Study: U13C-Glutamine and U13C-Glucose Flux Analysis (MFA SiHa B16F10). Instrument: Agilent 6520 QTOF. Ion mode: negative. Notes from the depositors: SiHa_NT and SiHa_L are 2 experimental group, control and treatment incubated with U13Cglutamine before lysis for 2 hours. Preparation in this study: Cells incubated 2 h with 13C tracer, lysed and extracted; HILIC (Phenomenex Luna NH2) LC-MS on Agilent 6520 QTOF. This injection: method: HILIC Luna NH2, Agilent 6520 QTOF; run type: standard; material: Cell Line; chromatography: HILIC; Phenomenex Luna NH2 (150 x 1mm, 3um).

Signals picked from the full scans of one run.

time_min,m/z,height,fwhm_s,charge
6.83,194.937,2.2e3,29,-
6.83,263.006,2.0e3,64,-
7.00,289.062,1.9e3,47,-
7.13,242.176,6.5e3,34,-
7.13,392.291,2.4e3,238,-
7.15,120.038,1.9e3,139,-
7.25,249.035,2.1e3,10,-
7.25,406.158,1.9e3,211,-
7.28,258.921,2.2e3,42,-
7.35,336.898,4.3e3,168,-
7.38,176.045,3.9e3,572,-
7.53,208.070,2.3e3,202,-
7.58,208.070,2.3e3,124,-
7.60,177.040,2.1e3,118,-
7.65,228.160,2.5e3,17,-
7.70,289.061,2.1e3,86,-
7.83,233.046,2.3e3,171,-
7.90,152.003,2.3e3,15,-
7.95,249.029,2.1e3,6,-
8.01,211.077,2.0e3,116,-
8.06,124.007,3.5e3,22,-
8.55,249.034,2.7e3,10,-
8.66,249.033,3.0e3,28,-
8.66,258.920,2.0e3,103,-
8.71,247.042,5.2e3,271,-
8.73,208.934,4.6e3,179,-
8.73,210.931,2.3e3,146,-
8.76,325.028,2.2e3,30,-
9.00,233.046,1.9e3,151,-
9.01,983.002,1.8e3,26,-
9.18,249.030,2.3e3,8,-
9.48,249.033,2.6e3,82,-
9.51,194.935,2.1e3,17,-
9.58,275.106,2.0e3,139,-
9.70,177.041,1.9e3,90,-
10.00,982.998,2.1e3,136,-
10.11,437.086,5.7e3,20,1
10.31,286.911,3.6e3,187,-
10.53,193.054,2.0e3,112,-
10.60,285.095,2.9e3,7,-
10.66,417.071,3.6e3,4,-
10.66,249.035,2.1e3,10,-
10.70,161.010,2.2e3,82,-
10.91,163.024,3.2e3,35,-
11.03,249.032,2.0e3,21,-
11.11,249.033,2.2e3,36,-
11.13,292.890,1.9e3,65,-
11.20,271.099,2.4e3,56,-
11.43,325.024,2.3e3,143,-
11.68,174.955,2.2e3,216,-
12.00,254.959,2.8e3,97,-
12.06,116.963,5.6e3,134,-
12.06,247.044,2.9e3,162,-
12.15,98.952,2.3e3,119,-
12.23,141.016,1.9e4,78,-
12.25,176.983,8.2e3,89,-
12.25,246.980,1.9e3,48,-
12.26,156.952,2.9e3,115,-
12.28,198.964,2.6e3,83,-
12.28,271.098,2.2e3,92,-
12.31,228.931,2.5e3,73,-
12.33,59.015,7.0e3,90,-
12.33,194.939,3.2e3,137,-
12.40,188.939,7.4e3,85,-
12.50,294.902,2.6e3,67,-
12.68,134.972,2.7e3,111,-
13.08,122.968,4.1e3,136,-
13.40,247.047,2.8e3,8,-
13.41,156.947,2.3e3,157,-
13.56,174.956,2.6e3,53,-
13.63,233.046,2.0e3,170,-
13.66,174.954,2.5e3,11,-
13.78,174.958,2.2e3,8,-
14.01,563.038,4.4e3,21,1
14.06,562.035,2.1e4,22,-
14.08,662.101,6.1e4,22,1
14.08,684.082,6.7e3,22,1
14.08,706.051,2.5e3,10,1
14.10,540.053,1.0e5,21,1
14.10,724.074,2.2e3,23,-
14.45,176.044,2.1e3,7,-
14.56,195.048,4.2e3,79,-
14.68,194.934,2.0e3,17,-
14.70,982.999,1.9e3,110,-
15.08,364.889,2.3e3,68,-
15.13,208.934,4.7e3,85,-
15.15,210.931,2.5e3,101,-
15.23,288.909,3.2e3,98,-
15.26,232.924,1.7e4,106,-
15.30,286.912,7.0e3,94,-
15.33,980.018,2.5e5,4,1
15.33,805.986,3.4e4,4,1
15.33,119.035,3.2e4,4,1
15.33,1040.039,2.4e4,4,1
15.33,955.972,2.3e4,4,1
15.33,966.001,8.8e3,5,1
15.33,705.991,4.4e3,4,1
15.33,691.973,2.7e3,4,-
15.35,307.079,2.0e3,33,-
15.40,176.045,2.1e3,39,-
15.45,195.044,2.4e3,14,-
15.46,306.076,9.7e3,36,-
15.46,234.922,2.6e3,110,-
15.51,352.857,2.3e3,70,-
15.58,195.043,2.0e3,16,-
15.61,233.924,3.0e3,111,-
15.63,263.005,8.9e3,55,-
15.65,364.890,1.9e3,31,-
15.68,194.905,2.0e3,18,-
15.70,265.148,6.7e3,92,1
15.71,436.969,2.7e3,46,-
15.73,474.842,3.7e3,43,1
15.75,292.891,7.4e3,99,-
15.75,370.868,2.3e3,54,1
15.76,119.036,3.5e4,4,1
15.76,805.986,3.3e4,4,1
15.76,1040.040,2.3e4,4,1
15.76,966.000,8.4e3,4,1
15.76,310.901,3.8e3,98,-
15.76,691.975,2.7e3,6,-
15.81,396.864,4.9e3,42,1
15.81,174.956,3.2e3,143,-
15.81,534.809,1.8e3,46,1
15.83,168.989,3.1e3,11,-
15.86,174.058,2.1e3,155,-
16.01,572.079,4.2e3,21,1
16.05,134.018,5.4e3,20,-
16.05,71.015,5.3e3,21,-
16.05,73.030,2.1e3,19,-
16.06,115.004,2.3e4,21,1
16.06,117.019,1.5e4,18,1
16.06,542.068,6.3e3,25,1
16.06,138.998,2.4e3,8,-
16.10,133.014,9.6e4,22,-
16.11,728.150,2.4e3,44,-
16.13,980.019,7.2e5,3,1
16.13,955.975,2.5e5,3,1
16.13,119.036,1.5e5,3,1
16.13,805.987,1.2e5,3,1
16.13,1040.041,1.0e5,3,1
16.13,966.003,6.2e4,3,1
16.13,982.999,2.3e4,3,1
16.13,705.990,1.4e4,3,1
16.13,1176.240,1.3e4,5,-
16.13,999.921,1.2e4,4,1
16.13,691.977,1.1e4,3,-
16.13,996.012,8.9e3,4,1
16.13,880.020,6.7e3,5,-
16.13,1030.013,4.3e3,3,-
16.13,255.233,4.1e3,6,-
16.13,1031.983,3.8e3,8,-
16.13,1033.985,3.2e3,6,-
16.16,313.969,3.4e3,22,-
16.16,528.053,2.9e3,20,-
16.16,585.075,2.0e3,19,-
16.18,391.572,1.5e4,21,2
16.20,807.131,4.3e3,20,-
16.20,696.134,1.9e3,23,1
16.21,236.988,2.0e4,26,1
16.21,235.991,5.9e3,25,-
16.23,784.149,1.2e5,21,1
16.23,134.044,2.3e3,14,-
16.25,787.156,1.9e3,20,-
16.26,314.965,1.4e4,22,1
16.26,698.122,2.2e3,22,-
16.28,462.943,3.4e3,14,1
16.28,392.945,3.3e3,25,1
16.28,255.088,2.8e3,19,-
16.30,384.966,1.1e4,25,1
16.31,229.012,2.9e4,19,1
16.31,686.098,7.2e3,22,1
16.31,459.030,3.3e3,13,-
16.33,664.117,8.2e4,20,1
16.33,306.989,6.7e3,22,1
16.33,138.981,4.8e3,18,-
16.33,207.014,4.5e3,16,-
16.33,388.967,3.7e3,16,1
16.36,270.967,4.8e3,22,-
16.36,310.991,2.8e3,16,-
16.36,529.060,2.2e3,21,-
16.38,96.969,8.1e3,25,-
16.38,331.555,5.3e3,23,2
16.40,252.915,8.8e3,13,-
16.40,489.040,2.7e3,16,1
16.40,330.894,2.5e3,14,-
16.41,326.979,6.1e3,12,1
16.41,356.991,5.1e3,12,-
16.41,455.097,1.9e3,22,-
16.43,386.996,3.7e3,13,-
16.45,356.988,4.4e3,12,-
16.45,549.059,2.6e3,15,1
16.46,519.051,3.5e3,15,-
16.48,259.022,5.2e4,22,1
16.48,289.033,4.0e4,21,1
16.50,198.955,2.6e3,31,-
16.50,287.953,2.6e3,17,-
16.51,288.949,9.5e3,18,-
16.51,366.927,5.3e3,17,1
16.55,198.999,3.1e3,21,-
16.56,367.009,4.9e3,18,-
16.58,414.976,7.1e3,17,1
16.58,336.999,6.5e3,21,1
16.61,265.147,5.3e3,59,-
16.63,492.954,3.4e3,16,1
16.65,165.019,2.2e3,18,-
16.66,980.018,6.9e5,3,1
16.66,119.035,9.5e4,3,1
16.66,805.984,9.3e4,3,1
16.66,1040.039,8.6e4,3,1
16.66,955.972,6.1e4,3,1
16.66,966.000,3.6e4,3,1
16.66,982.999,1.5e4,3,1
16.66,705.990,1.1e4,5,1
16.66,999.923,9.4e3,4,1
16.66,996.010,8.8e3,4,1
16.66,880.023,7.1e3,6,-
16.66,691.974,7.0e3,4,-
16.66,1030.015,4.4e3,4,-
16.66,436.966,2.3e3,15,-
16.66,1033.988,2.2e3,7,-
16.70,346.055,1.3e4,20,1
16.78,240.871,2.6e3,17,-
16.80,318.851,2.0e3,8,-
16.81,112.937,1.9e3,16,-
16.83,286.912,4.4e3,33,-
16.83,238.870,2.1e3,17,-
16.83,240.868,2.0e3,9,-
16.83,237.871,1.9e3,17,-
16.88,233.924,2.5e3,38,-
16.95,232.924,1.5e4,38,-
16.95,436.970,2.6e3,44,-
16.96,292.891,8.2e3,35,-
16.96,310.901,3.8e3,34,1
16.98,335.901,2.9e3,46,-
16.98,412.825,2.0e3,36,-
17.00,208.934,3.5e3,35,-
17.00,476.840,2.2e3,38,-
17.01,397.864,2.8e3,37,-
17.03,398.862,2.6e3,37,-
17.05,263.005,9.2e3,45,1
17.05,534.808,2.8e3,36,-
17.05,456.829,2.7e3,35,1
17.05,414.874,2.2e3,36,1
17.06,474.842,7.5e3,35,-
17.06,473.844,2.1e3,33,-
17.06,416.268,1.9e3,359,-
17.08,396.865,9.1e3,39,-
17.08,395.868,2.4e3,40,-
17.08,306.076,2.2e3,38,-
17.10,370.868,2.7e3,35,-
17.11,475.842,2.8e3,35,-
17.11,294.886,2.6e3,19,1
17.13,312.892,3.9e3,13,-
17.15,234.917,5.9e3,15,-
17.18,252.924,2.6e3,14,-
17.18,338.896,2.4e3,53,-
17.20,174.950,7.2e3,25,-
17.20,116.958,3.9e3,18,-
17.31,350.860,1.3e4,43,-
17.35,174.900,1.9e3,39,-
17.36,196.904,1.7e4,42,-
17.36,273.883,1.5e4,41,-
17.36,310.990,2.2e3,38,-
17.38,194.906,2.0e5,41,-
17.38,272.883,6.5e4,42,-
17.38,176.895,3.1e4,42,-
17.38,428.836,3.0e3,46,-
17.38,376.856,2.4e3,24,-
17.40,192.911,1.1e4,40,-
17.40,294.832,5.7e3,14,1
17.40,270.888,4.0e3,39,1
17.41,116.929,3.8e4,26,-
17.41,274.881,9.4e3,44,-
17.41,177.895,5.3e3,36,-
17.43,117.929,5.0e3,25,-
17.43,216.853,4.7e3,15,-
17.45,351.860,3.9e3,43,-
17.46,461.977,3.6e3,14,1
17.50,363.053,1.2e4,21,-
17.50,384.032,7.5e3,21,-
17.50,159.892,5.6e3,41,-
17.50,178.893,3.4e3,31,-
17.50,114.933,2.1e3,27,-
17.51,195.905,3.3e4,41,-
17.55,362.050,8.5e4,21,-
17.56,364.054,2.2e3,20,-
17.60,440.027,3.9e3,22,1
17.71,176.045,2.1e3,151,-
17.78,352.858,3.8e3,73,1
17.78,534.808,2.5e3,21,-
17.80,433.294,3.1e3,237,1
17.81,449.289,2.6e3,197,-
17.81,395.868,2.3e3,21,-
17.83,414.873,2.2e3,20,-
17.85,474.842,6.1e3,19,1
17.86,396.864,9.0e3,22,1
17.86,263.005,5.0e3,20,-
17.86,310.902,2.9e3,26,-
17.86,370.868,2.1e3,22,-
17.88,456.831,2.3e3,21,1
17.93,316.972,2.0e3,18,-
17.98,275.017,4.9e4,20,1
18.00,296.997,7.5e3,22,1
18.01,447.275,1.9e3,284,-
18.06,154.995,8.2e3,30,-
18.08,191.019,2.9e5,26,1
18.08,174.011,2.7e3,25,-
18.10,147.029,5.1e3,25,-
18.10,295.995,4.7e3,30,-
18.10,391.032,2.9e3,15,1
18.11,980.017,3.3e5,4,1
18.11,119.036,4.4e4,4,1
18.11,805.985,3.9e4,4,1
18.11,1040.039,2.8e4,4,1
18.11,955.972,2.1e4,4,1
18.11,966.000,1.3e4,4,1
18.11,982.997,5.7e3,4,1
18.11,705.991,5.6e3,4,-
18.11,880.019,3.6e3,4,1
18.11,691.975,2.8e3,4,-
18.11,85.030,2.8e3,26,-
18.11,1176.237,2.7e3,5,-
18.11,1030.013,2.1e3,5,-
18.15,129.019,9.8e3,27,-
18.15,764.048,9.4e3,22,1
18.16,742.067,7.6e4,21,1
18.16,173.007,3.5e4,27,-
18.16,620.019,2.3e4,21,1
18.16,117.019,1.0e4,27,1
18.16,111.009,9.4e3,26,1
18.20,294.993,3.3e4,30,-
18.20,309.506,1.1e4,22,2
18.20,293.996,8.3e3,29,-
18.26,374.969,2.5e3,30,-
18.28,980.017,6.4e5,4,1
18.28,119.036,1.1e5,4,1
18.28,955.972,9.5e4,4,1
18.28,805.985,8.3e4,4,1
18.28,1040.038,6.5e4,4,1
18.28,966.000,3.9e4,4,1
18.28,982.998,1.7e4,4,-
18.28,705.991,1.1e4,4,1
18.28,1176.234,9.0e3,4,-
18.28,999.921,8.2e3,4,1
18.28,996.010,7.8e3,4,1
18.28,880.021,6.3e3,4,1
18.28,691.977,6.3e3,4,-
18.28,1030.012,4.4e3,4,-
18.28,255.231,3.8e3,4,-
18.30,371.974,5.2e3,35,-
18.31,372.970,2.0e4,32,1
18.33,450.947,2.6e3,33,1
18.43,284.913,3.7e3,10,1
18.45,370.978,1.4e4,13,-
18.45,365.939,5.6e3,19,-
18.45,392.958,2.4e3,13,-
18.46,184.985,7.6e4,20,1
18.46,206.967,7.6e3,20,-
18.46,394.924,3.2e3,9,-
18.46,443.917,2.6e3,18,-
18.48,262.963,8.0e3,12,-
18.48,348.926,2.3e3,18,-
18.50,226.942,3.8e4,17,1
18.50,288.959,1.5e4,18,1
18.50,444.913,1.1e4,18,1
18.50,304.919,7.9e3,18,1
18.50,287.963,4.0e3,17,-
18.50,522.891,3.8e3,18,-
18.51,366.936,2.3e4,18,1
18.51,340.940,1.4e4,18,1
18.51,270.947,1.9e3,17,-
18.53,980.016,3.5e5,4,1
18.53,119.036,5.5e4,4,1
18.53,805.984,4.5e4,4,1
18.53,1040.035,3.2e4,4,-
18.53,955.969,2.9e4,4,1
18.53,965.999,1.6e4,4,1
18.53,982.997,7.6e3,5,-
18.53,262.999,6.8e3,10,-
18.53,705.988,6.3e3,4,-
18.53,1001.917,5.6e3,4,-
18.53,880.021,3.7e3,4,-
18.53,691.974,3.4e3,5,-
18.53,227.942,3.2e3,14,-
18.55,418.917,7.1e3,21,1
18.55,96.970,2.1e3,21,-
18.56,196.905,4.1e3,140,-
18.58,496.895,2.4e3,25,-
18.58,265.148,2.2e3,34,-
18.61,194.906,4.1e4,151,-
18.61,294.888,1.9e3,51,-
18.65,310.914,4.2e3,12,-
18.65,273.883,3.3e3,146,-
18.68,272.883,1.5e4,197,-
18.70,195.906,7.1e3,132,-
18.71,192.911,2.7e3,36,-
18.73,176.896,6.4e3,42,-
18.73,350.861,3.8e3,121,1
18.73,208.935,2.0e3,14,-
18.76,473.845,1.9e3,17,-
